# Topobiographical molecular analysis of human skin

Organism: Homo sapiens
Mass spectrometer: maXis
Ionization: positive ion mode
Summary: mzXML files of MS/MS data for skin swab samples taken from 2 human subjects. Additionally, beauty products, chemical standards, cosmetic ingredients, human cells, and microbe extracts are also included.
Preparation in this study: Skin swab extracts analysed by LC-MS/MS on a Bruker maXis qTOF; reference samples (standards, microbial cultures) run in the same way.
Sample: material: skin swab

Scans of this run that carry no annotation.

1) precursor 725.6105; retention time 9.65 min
[724.057,281]; [723.553,598]; [723.053,999]; [722.692,30]; [722.552,980]; [717.017,36]; [715.532,36]; [715.038,81]; [714.539,64]; [714.042,90]; [544.383,30]; [381.108,63]; [369.261,37]; [365.137,30]; [337.100,34]; [233.178,41]; [231.194,60]; [174.151,33]; [173.153,115]; [117.092,44]; [115.112,103]

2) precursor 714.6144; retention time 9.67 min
[712.544,362]; [712.506,823]; [712.005,362]; [711.534,274]; [707.880,265]; [511.386,245]; [443.846,431]; [415.297,284]; [395.812,245]; [389.257,313]; [385.817,255]; [379.206,265]; [377.199,372]; [357.771,265]; [356.788,245]; [347.281,597]; [328.258,294]; [323.289,362]; [309.279,607]; [299.749,255]; [292.228,245]; [291.218,333]; [289.239,696]; [282.284,274]; [272.200,255]; [269.719,470]; [267.153,245]; [232.206,529]; [231.195,343]; [175.134,539]; [174.158,470]; [173.152,999]; [124.077,245]; [118.100,274]; [117.089,255]; [115.113,872]

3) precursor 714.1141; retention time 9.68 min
[712.543,209]; [712.499,267]; [712.019,267]; [711.529,209]; [711.492,337]; [710.569,192]; [710.528,186]; [710.426,163]; [710.039,238]; [537.067,157]; [407.297,197]; [385.803,296]; [377.203,180]; [365.780,221]; [357.786,250]; [357.278,348]; [356.778,256]; [349.261,192]; [337.103,163]; [330.237,192]; [328.269,151]; [327.759,645]; [299.258,151]; [298.747,273]; [290.239,151]; [289.237,343]; [269.721,737]; [250.207,163]; [233.176,453]; [231.196,575]; [214.154,151]; [177.088,174]; [175.134,441]; [173.152,999]; [117.091,447]; [115.112,493]

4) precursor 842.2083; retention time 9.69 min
[840.640,74]; [840.257,32]; [840.138,269]; [839.640,505]; [839.135,999]; [838.633,376]; [830.620,56]; [601.414,32]; [298.741,35]; [270.220,34]; [233.171,57]; [231.193,40]; [175.131,47]; [173.153,158]; [117.092,57]; [115.111,119]

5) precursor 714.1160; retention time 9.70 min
[712.509,152]; [711.558,211]; [711.024,114]; [710.525,127]; [601.426,116]; [502.882,122]; [443.844,119]; [384.311,108]; [356.782,171]; [347.276,195]; [330.737,130]; [330.237,149]; [328.263,208]; [327.762,330]; [301.730,114]; [301.216,154]; [299.240,187]; [298.742,436]; [291.217,192]; [289.235,295]; [273.195,111]; [272.196,138]; [270.220,252]; [269.718,455]; [250.195,111]; [243.177,187]; [233.216,133]; [233.176,390]; [231.195,628]; [175.132,195]; [173.153,999]; [159.137,162]; [157.121,108]; [117.091,282]; [115.111,523]

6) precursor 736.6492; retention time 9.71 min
[735.005,136]; [734.898,104]; [734.522,410]; [734.247,93]; [734.018,368]; [733.902,186]; [733.514,999]; [733.169,101]; [733.013,248]; [724.517,97]; [700.967,89]; [699.488,97]; [686.571,85]; [621.409,104]; [421.229,97]; [396.904,89]; [386.301,101]; [339.219,101]; [308.741,93]; [307.106,116]; [293.950,89]; [283.263,104]; [231.198,89]; [175.135,93]; [117.090,139]; [115.110,101]; [115.039,108]

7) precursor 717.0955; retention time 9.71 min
[715.535,68]; [715.043,342]; [714.538,617]; [714.040,999]; [472.857,59]; [429.281,62]; [414.824,59]; [405.317,75]; [388.273,57]; [385.799,60]; [377.195,60]; [369.258,99]; [357.275,85]; [330.240,99]; [327.756,123]; [309.224,64]; [301.720,78]; [301.217,53]; [299.244,78]; [298.739,140]; [291.220,77]; [289.238,123]; [283.259,68]; [272.696,62]; [270.222,88]; [269.719,177]; [233.174,181]; [232.201,116]; [231.196,422]; [217.181,60]; [214.152,53]; [175.134,131]; [174.160,88]; [173.153,588]; [117.091,211]; [115.111,363]

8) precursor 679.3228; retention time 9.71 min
[367.143,53]; [366.138,279]; [365.135,999]; [338.105,136]; [337.103,598]; [272.198,31]; [233.174,30]; [231.197,32]

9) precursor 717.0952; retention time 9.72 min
[715.536,182]; [715.041,331]; [714.541,799]; [714.041,999]; [540.403,79]; [485.351,60]; [422.344,55]; [414.826,62]; [406.327,54]; [405.325,74]; [386.301,69]; [385.800,54]; [359.261,57]; [356.779,97]; [347.278,153]; [330.236,72]; [327.760,212]; [301.220,63]; [299.242,70]; [298.740,246]; [291.217,90]; [289.239,129]; [272.197,88]; [269.719,126]; [243.178,79]; [241.199,71]; [234.180,59]; [233.173,180]; [232.200,59]; [231.195,346]; [214.156,62]; [175.133,101]; [173.153,673]; [117.091,251]; [116.114,61]; [115.111,389]

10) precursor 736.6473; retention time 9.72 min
[735.022,203]; [734.523,551]; [734.199,96]; [734.017,999]; [733.895,89]; [733.510,785]; [733.019,433]; [732.879,93]; [730.067,93]; [714.031,126]; [670.131,100]; [423.211,104]; [407.302,115]; [287.236,93]; [280.187,96]; [231.194,130]; [174.153,115]; [173.155,237]; [157.133,96]; [145.104,96]; [117.091,337]; [115.110,126]; [115.073,89]

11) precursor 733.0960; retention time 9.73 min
[731.539,258]; [731.032,134]; [730.528,273]; [730.232,118]; [730.022,288]; [729.518,628]; [729.008,999]; [728.046,124]; [721.930,139]; [617.395,160]; [589.945,124]; [391.205,124]; [388.281,134]; [337.108,165]; [309.272,211]; [271.131,124]; [175.130,170]; [173.152,613]; [116.113,139]; [115.111,288]

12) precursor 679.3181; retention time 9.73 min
[367.143,32]; [366.140,255]; [365.136,999]; [338.108,108]; [337.104,312]; [298.738,42]; [117.092,44]

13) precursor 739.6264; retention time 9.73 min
[738.079,220]; [737.573,707]; [737.504,93]; [737.461,98]; [737.069,855]; [736.998,136]; [736.825,78]; [736.568,999]; [736.504,262]; [736.307,60]; [736.222,65]; [736.083,53]; [736.001,167]; [735.589,56]; [735.502,111]; [735.089,56]; [733.579,53]; [728.558,62]; [723.737,60]; [715.050,174]; [714.550,102]; [714.039,127]; [629.400,60]; [411.384,65]; [337.107,56]; [250.199,53]; [231.198,58]; [223.156,60]; [214.148,65]; [175.129,89]; [173.154,185]; [137.159,58]; [117.091,87]

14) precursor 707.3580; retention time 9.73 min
[705.631,47]; [705.596,54]; [704.477,39]; [669.956,50]; [381.941,31]; [367.141,101]; [366.136,227]; [365.136,999]; [310.283,42]; [309.273,44]; [289.234,43]; [227.200,44]; [186.115,33]; [175.132,59]; [173.154,112]; [135.078,32]; [117.091,106]; [115.114,42]

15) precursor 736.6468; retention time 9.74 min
[735.032,212]; [734.522,294]; [734.017,538]; [733.932,59]; [733.619,75]; [733.518,999]; [733.017,632]; [732.550,63]; [724.501,82]; [714.028,94]; [675.461,82]; [666.313,61]; [608.410,63]; [519.344,66]; [503.290,85]; [302.233,63]; [233.173,181]; [231.195,96]; [175.136,113]; [174.151,94]; [173.153,190]; [117.093,108]; [115.111,205]; [115.074,75]

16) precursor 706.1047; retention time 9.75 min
[366.141,206]; [365.136,999]; [290.232,31]; [233.175,71]; [231.196,81]; [227.200,42]; [174.156,40]; [173.153,109]; [117.092,31]

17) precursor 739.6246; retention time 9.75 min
[738.069,194]; [737.991,31]; [737.651,40]; [737.573,491]; [737.507,80]; [737.291,32]; [737.236,42]; [737.068,999]; [737.000,142]; [736.890,31]; [736.565,892]; [736.498,187]; [736.156,31]; [735.995,141]; [735.492,71]; [729.559,55]; [728.056,31]; [715.039,41]; [714.539,76]; [714.041,39]; [690.501,44]; [386.790,34]; [233.175,44]; [231.197,60]; [214.961,35]; [173.154,79]; [117.093,35]; [115.112,64]; [95.089,31]

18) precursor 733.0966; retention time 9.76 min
[730.553,148]; [730.513,104]; [730.015,433]; [729.511,999]; [729.016,999]; [728.554,133]; [727.489,115]; [725.508,126]; [724.510,163]; [718.062,104]; [714.029,118]; [582.456,163]; [387.214,100]; [281.240,111]; [233.175,163]; [231.190,107]; [175.132,122]; [173.151,562]; [117.091,292]; [115.113,222]

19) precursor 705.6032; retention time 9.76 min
[705.595,32]; [703.652,37]; [703.520,47]; [703.176,43]; [702.541,33]; [702.179,43]; [702.005,30]; [407.299,46]; [367.142,62]; [366.140,251]; [365.136,999]; [291.221,40]; [289.241,32]; [269.251,41]; [262.215,31]; [249.205,30]; [233.171,76]; [232.200,38]; [231.196,94]; [176.138,31]; [175.133,83]; [174.161,61]; [173.153,186]; [117.090,74]; [115.112,73]

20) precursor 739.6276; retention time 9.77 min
[738.071,171]; [737.570,393]; [737.069,703]; [736.990,101]; [736.566,999]; [736.495,123]; [735.997,165]; [735.493,65]; [728.063,37]; [714.041,57]; [233.169,47]; [173.154,44]; [115.111,69]

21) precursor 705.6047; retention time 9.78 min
[703.551,31]; [702.854,31]; [702.620,36]; [465.346,32]; [407.297,37]; [367.269,30]; [367.137,90]; [366.137,203]; [365.136,999]; [350.259,33]; [349.256,35]; [343.153,32]; [291.219,43]; [289.236,42]; [233.176,77]; [232.197,47]; [231.195,99]; [226.953,37]; [175.132,95]; [174.158,33]; [173.153,251]; [115.112,75]

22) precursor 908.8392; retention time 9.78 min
[907.250,63]; [907.198,61]; [906.623,63]; [900.145,61]; [894.713,52]; [892.685,47]; [844.612,66]; [808.987,52]; [777.541,58]; [769.993,168]; [758.975,83]; [736.010,83]; [728.010,168]; [727.519,113]; [589.443,55]; [557.814,52]; [434.360,58]; [434.314,52]; [430.907,52]; [429.344,52]; [341.787,63]; [311.295,108]; [301.225,52]; [292.160,63]; [285.261,61]; [284.266,251]; [283.263,999]; [282.956,55]; [264.062,61]; [240.092,61]; [183.114,58]; [151.143,52]; [140.116,69]; [115.110,55]; [95.084,94]; [82.058,75]

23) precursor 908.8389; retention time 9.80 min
[906.911,36]; [906.539,31]; [904.663,34]; [841.974,36]; [808.444,39]; [770.483,37]; [728.532,31]; [728.012,102]; [727.502,76]; [569.942,34]; [444.324,31]; [415.038,31]; [379.916,36]; [365.136,50]; [311.294,53]; [284.266,296]; [283.262,999]; [265.972,32]; [261.108,32]; [255.236,53]; [251.149,34]; [215.063,36]; [117.089,32]

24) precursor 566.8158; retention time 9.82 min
[565.104,496]; [563.382,293]; [563.071,369]; [562.737,515]; [562.084,286]; [561.743,579]; [561.411,999]; [561.083,865]; [560.095,318]; [559.756,363]; [559.433,712]; [555.731,318]; [549.552,280]; [337.104,312]; [330.235,293]; [327.759,280]; [305.215,299]; [301.720,293]; [301.215,280]; [298.743,325]; [272.198,318]; [269.719,509]; [243.175,299]; [241.196,261]; [233.178,382]; [231.196,483]; [226.952,515]; [214.151,312]; [173.156,318]; [117.093,382]; [115.111,273]

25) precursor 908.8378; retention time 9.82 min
[907.157,52]; [905.696,37]; [891.687,40]; [844.636,47]; [844.096,50]; [836.577,47]; [728.747,57]; [728.509,40]; [728.009,100]; [727.502,102]; [725.584,52]; [648.386,47]; [633.462,50]; [592.436,60]; [564.526,52]; [522.852,47]; [521.212,50]; [459.062,47]; [415.334,55]; [339.659,52]; [328.925,47]; [311.287,47]; [299.062,50]; [285.261,47]; [284.268,237]; [283.264,999]; [255.233,37]; [239.098,55]; [231.202,50]; [214.970,50]; [162.969,50]; [133.087,62]

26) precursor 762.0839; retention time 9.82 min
[762.077,69]; [760.556,198]; [760.220,123]; [759.908,132]; [759.570,212]; [759.236,63]; [758.559,77]; [754.868,86]; [754.120,77]; [743.516,72]; [729.020,60]; [728.506,356]; [728.084,72]; [728.007,666]; [727.658,69]; [727.586,75]; [727.506,999]; [727.416,60]; [714.045,63]; [713.796,63]; [710.237,72]; [505.872,66]; [466.379,63]; [421.969,66]; [409.283,75]; [368.875,72]; [337.102,66]; [284.856,69]; [283.260,118]; [281.247,66]; [267.050,69]; [265.966,66]; [233.171,60]; [229.144,57]

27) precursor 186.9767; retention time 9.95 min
[184.008,104]; [182.954,93]; [181.950,581]; [179.960,89]; [165.072,93]; [164.939,89]; [163.939,999]; [161.944,104]; [159.967,112]; [153.954,212]; [145.955,108]; [145.930,395]; [144.998,93]; [143.996,194]; [143.101,86]; [142.040,130]; [141.959,134]; [136.955,123]; [135.942,93]; [132.966,86]; [130.978,116]; [128.949,313]; [125.983,157]; [119.978,171]; [119.952,89]; [118.969,86]; [117.980,164]; [117.934,175]; [116.969,116]; [114.972,168]; [107.949,86]; [105.933,294]; [101.963,130]; [101.939,119]; [99.971,89]; [96.961,201]
